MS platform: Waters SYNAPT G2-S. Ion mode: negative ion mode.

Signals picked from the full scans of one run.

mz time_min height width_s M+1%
544.798 0.38 1.7e3 13 -
356.925 0.38 1.7e3 11 -
134.047 0.38 1.6e3 9 -
305.083 0.38 1.6e3 15 -
164.956 0.38 1.6e3 11 -
272.958 0.38 1.5e3 11 -
461.265 0.38 1.4e3 9 -
388.840 0.38 1.3e3 15 -
186.929 0.38 1.0e3 9 -
399.100 0.43 1.1e4 13 21
263.878 0.43 7.7e3 13 21
288.937 0.43 6.5e3 15 24
363.774 0.43 4.0e3 9 -
213.964 0.43 3.8e3 7 -
232.764 0.43 3.2e3 15 -
407.281 0.43 3.0e3 9 -
520.840 0.43 1.6e3 13 -
357.090 0.43 1.5e3 13 -
818.124 0.43 1.5e3 25 -
885.018 0.43 1.4e3 13 -
136.910 0.43 1.3e3 23 -
306.907 0.43 1.2e3 17 -
422.840 0.43 1.2e3 11 -
332.870 0.43 1.2e3 23 -
316.897 0.43 1.2e3 21 -
467.087 0.43 1.1e3 11 -
437.222 0.47 3.6e3 6 -
309.102 0.47 3.2e3 8 -
750.136 0.47 2.6e3 28 35
234.762 0.47 2.0e3 19 -
686.479 0.47 1.6e3 15 -
346.056 0.47 1.6e3 15 -
421.227 0.50 4.4e4 11 22
297.153 0.50 4.7e3 11 25
489.214 0.50 4.6e3 15 -
688.492 0.50 1.9e3 19 -
714.508 0.50 1.4e3 9 -
521.155 0.50 9.7e2 63 -
312.857 0.50 7.4e2 68 -
311.169 0.53 1.3e4 15 22
728.153 0.53 1.1e4 39 -
575.293 0.53 1.7e3 17 -
393.172 0.53 1.4e3 11 -
196.905 0.53 1.1e3 34 -
592.328 0.53 9.5e2 25 -
224.913 0.53 6.5e2 23 -
595.319 0.57 1.0e3 30 -
500.591 0.57 9.1e2 19 -
783.069 0.57 6.5e2 23 -
152.895 0.57 5.2e2 32 -
158.952 0.57 4.5e2 17 -
337.862 0.62 8.3e2 9 -
335.863 0.62 7.5e2 57 -
605.341 0.65 2.2e3 45 38
321.211 0.65 8.7e2 43 -
448.984 0.65 7.6e2 13 -
835.090 0.65 7.0e2 21 -
681.533 0.65 4.9e2 34 -
729.156 0.69 3.6e3 32 36
421.490 0.69 9.2e2 28 -
173.082 0.69 8.2e2 27 -
381.117 0.69 5.6e2 21 -
228.892 0.69 4.7e2 11 -
243.881 0.69 4.4e2 21 -
1056.324 0.72 8.2e2 51 52
341.197 0.72 8.0e2 15 -
204.957 0.72 7.1e2 34 -
260.932 0.72 6.0e2 21 -
250.145 0.72 4.4e2 19 -
809.124 0.76 7.8e2 41 -
370.869 0.76 5.8e2 49 -
80.965 0.76 5.7e2 15 -
528.121 0.81 1.2e3 66 -
337.877 0.81 7.7e2 36 -
899.988 0.81 6.9e2 23 -
753.116 0.81 5.9e2 25 -
513.668 0.81 5.7e2 21 -
424.794 0.81 5.4e2 17 -
351.222 0.81 5.4e2 21 -
410.820 0.81 5.2e2 23 -
486.073 0.84 8.9e2 31 -
213.056 0.84 7.7e2 37 -
136.935 0.84 7.7e2 47 -
695.549 0.84 7.1e2 43 -
151.915 0.84 7.1e2 64 -
990.247 0.84 4.3e2 19 -
156.956 0.88 7.2e2 38 -
885.998 0.88 6.4e2 28 -
474.521 0.88 5.8e2 17 -
252.903 0.88 5.8e2 21 -
1070.309 0.88 5.7e2 30 -
144.923 0.91 7.0e2 32 -
404.556 0.91 6.3e2 36 -
541.126 0.91 5.6e2 21 -
201.114 0.91 5.4e2 15 -
114.935 0.91 5.4e2 23 -
457.476 0.94 7.6e2 19 -
602.312 0.94 5.1e2 15 -
155.876 0.94 5.0e2 23 -
1054.299 0.94 4.6e2 23 -
